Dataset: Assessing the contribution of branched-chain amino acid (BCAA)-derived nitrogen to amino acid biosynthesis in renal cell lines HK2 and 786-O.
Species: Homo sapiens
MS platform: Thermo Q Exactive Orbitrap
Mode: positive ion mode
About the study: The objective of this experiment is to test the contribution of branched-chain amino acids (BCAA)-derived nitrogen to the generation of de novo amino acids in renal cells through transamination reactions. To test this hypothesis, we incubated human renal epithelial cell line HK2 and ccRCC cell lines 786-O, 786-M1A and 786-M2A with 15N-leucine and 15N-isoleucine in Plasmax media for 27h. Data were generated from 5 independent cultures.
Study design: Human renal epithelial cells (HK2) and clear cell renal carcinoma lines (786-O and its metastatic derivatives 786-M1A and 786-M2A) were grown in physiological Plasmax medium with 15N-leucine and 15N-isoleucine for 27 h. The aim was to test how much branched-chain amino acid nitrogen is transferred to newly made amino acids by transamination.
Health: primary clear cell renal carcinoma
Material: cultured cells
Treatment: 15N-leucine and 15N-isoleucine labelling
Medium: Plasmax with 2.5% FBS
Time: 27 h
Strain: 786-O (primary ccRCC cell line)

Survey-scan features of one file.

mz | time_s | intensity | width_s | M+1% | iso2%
392.184 | 87 | 3.7e5 | 14 | - | -
403.126 | 87 | 3.6e5 | 8 | - | -
614.481 | 87 | 3.6e5 | 13 | - | -
510.362 | 87 | 3.5e5 | 8 | - | -
683.433 | 87 | 3.5e5 | 7 | - | -
436.340 | 87 | 3.4e5 | 12 | - | -
690.503 | 87 | 3.4e5 | 14 | - | -
406.351 | 87 | 3.3e5 | 7 | - | -
682.428 | 87 | 3.2e5 | 5 | 67 | -
660.414 | 87 | 3.0e5 | 8 | - | -
510.398 | 87 | 3.0e5 | 7 | - | -
714.501 | 87 | 2.9e5 | 5 | - | -
713.444 | 87 | 2.9e5 | 5 | - | -
436.325 | 87 | 2.8e5 | 10 | - | -
617.395 | 87 | 2.7e5 | 5 | - | -
420.152 | 87 | 2.7e5 | 8 | - | -
628.425 | 87 | 2.7e5 | 5 | - | -
496.419 | 87 | 2.6e5 | 9 | - | -
572.362 | 87 | 2.3e5 | 13 | - | -
601.401 | 87 | 2.3e5 | 5 | - | -
97.820 | 87 | 2.3e5 | 9 | - | -
638.401 | 87 | 2.2e5 | 12 | - | -
490.328 | 87 | 2.1e5 | 8 | - | -
430.377 | 87 | 2.1e5 | 10 | - | -
528.336 | 87 | 2.0e5 | 8 | - | -
594.877 | 87 | 2.0e5 | 7 | - | -
554.388 | 87 | 2.0e5 | 7 | - | -
742.570 | 88 | 1.1e6 | 12 | 44 | -
184.073 | 88 | 1.0e6 | 13 | - | -
297.081 | 88 | 1.0e6 | 12 | 18 | -
482.367 | 88 | 8.8e5 | 9 | 22 | -
690.540 | 88 | 8.6e5 | 10 | 54 | -
692.554 | 88 | 8.3e5 | 10 | 41 | -
81.505 | 88 | 8.2e5 | 9 | - | -
742.490 | 88 | 8.1e5 | 9 | 35 | -
359.162 | 88 | 6.8e5 | 10 | - | -
81.504 | 88 | 6.6e5 | 9 | - | -
422.345 | 88 | 6.4e5 | 8 | - | -
406.136 | 88 | 5.9e5 | 10 | - | -
113.132 | 88 | 5.8e5 | 9 | - | -
526.429 | 88 | 5.7e5 | 10 | - | -
565.372 | 88 | 5.0e5 | 9 | 74 | -
466.372 | 88 | 4.8e5 | 8 | - | -
378.283 | 88 | 4.5e5 | 10 | - | -
261.147 | 88 | 4.4e5 | 18 | - | -
570.455 | 88 | 4.2e5 | 13 | - | -
190.071 | 88 | 3.9e5 | 8 | - | -
714.538 | 88 | 3.9e5 | 13 | - | -
449.335 | 88 | 3.7e5 | 17 | - | -
512.341 | 88 | 3.6e5 | 9 | - | -
711.466 | 88 | 3.5e5 | 9 | 91 | -
466.336 | 88 | 3.4e5 | 5 | - | -
468.388 | 88 | 3.4e5 | 24 | - | -
380.336 | 88 | 3.4e5 | 19 | - | -
81.170 | 88 | 3.3e5 | 9 | - | -
255.231 | 88 | 2.8e5 | 12 | - | -
584.398 | 88 | 2.8e5 | 8 | - | -
614.446 | 88 | 2.8e5 | 7 | - | -
490.387 | 88 | 2.6e5 | 12 | - | -
639.407 | 88 | 2.5e5 | 9 | - | -
664.525 | 88 | 2.5e5 | 8 | - | -
341.152 | 88 | 2.4e5 | 8 | - | -
703.468 | 88 | 2.4e5 | 5 | - | -
450.377 | 88 | 2.4e5 | 7 | - | -
183.137 | 88 | 2.3e5 | 16 | - | -
82.951 | 88 | 2.3e5 | 8 | - | -
662.509 | 88 | 2.3e5 | 6 | - | -
82.950 | 88 | 2.3e5 | 7 | - | -
700.524 | 88 | 2.2e5 | 8 | - | -
717.588 | 88 | 2.1e5 | 9 | - | -
311.185 | 90 | 1.0e6 | 8 | - | -
702.502 | 90 | 6.9e5 | 10 | 59 | -
698.464 | 90 | 6.1e5 | 10 | 40 | -
726.499 | 90 | 5.3e5 | 14 | - | -
333.262 | 90 | 5.3e5 | 10 | - | -
556.301 | 90 | 4.6e5 | 9 | - | -
468.315 | 90 | 4.0e5 | 8 | - | -
377.288 | 90 | 3.7e5 | 5 | - | -
661.422 | 90 | 3.5e5 | 8 | - | -
424.361 | 90 | 3.4e5 | 24 | - | -
625.394 | 90 | 3.2e5 | 7 | - | -
332.118 | 90 | 2.9e5 | 6 | - | -
336.310 | 90 | 2.9e5 | 9 | - | -
81.169 | 90 | 2.8e5 | 9 | - | -
688.522 | 90 | 2.6e5 | 10 | - | -
512.414 | 90 | 2.5e5 | 9 | - | -
366.284 | 90 | 2.4e5 | 8 | - | -
78.174 | 90 | 2.2e5 | 5 | - | -
515.326 | 90 | 2.1e5 | 8 | - | -
637.429 | 90 | 1.7e5 | 8 | - | -
689.556 | 91 | 9.4e5 | 10 | - | -
716.433 | 91 | 7.9e5 | 9 | 67 | -
692.520 | 91 | 6.8e5 | 12 | 45 | -
554.286 | 91 | 6.1e5 | 10 | - | -
678.468 | 91 | 5.8e5 | 14 | - | -
482.403 | 91 | 5.8e5 | 13 | - | -
378.320 | 91 | 5.4e5 | 12 | - | -
326.304 | 91 | 4.7e5 | 13 | - | -
731.602 | 91 | 4.0e5 | 8 | - | -
740.553 | 91 | 3.8e5 | 14 | - | -
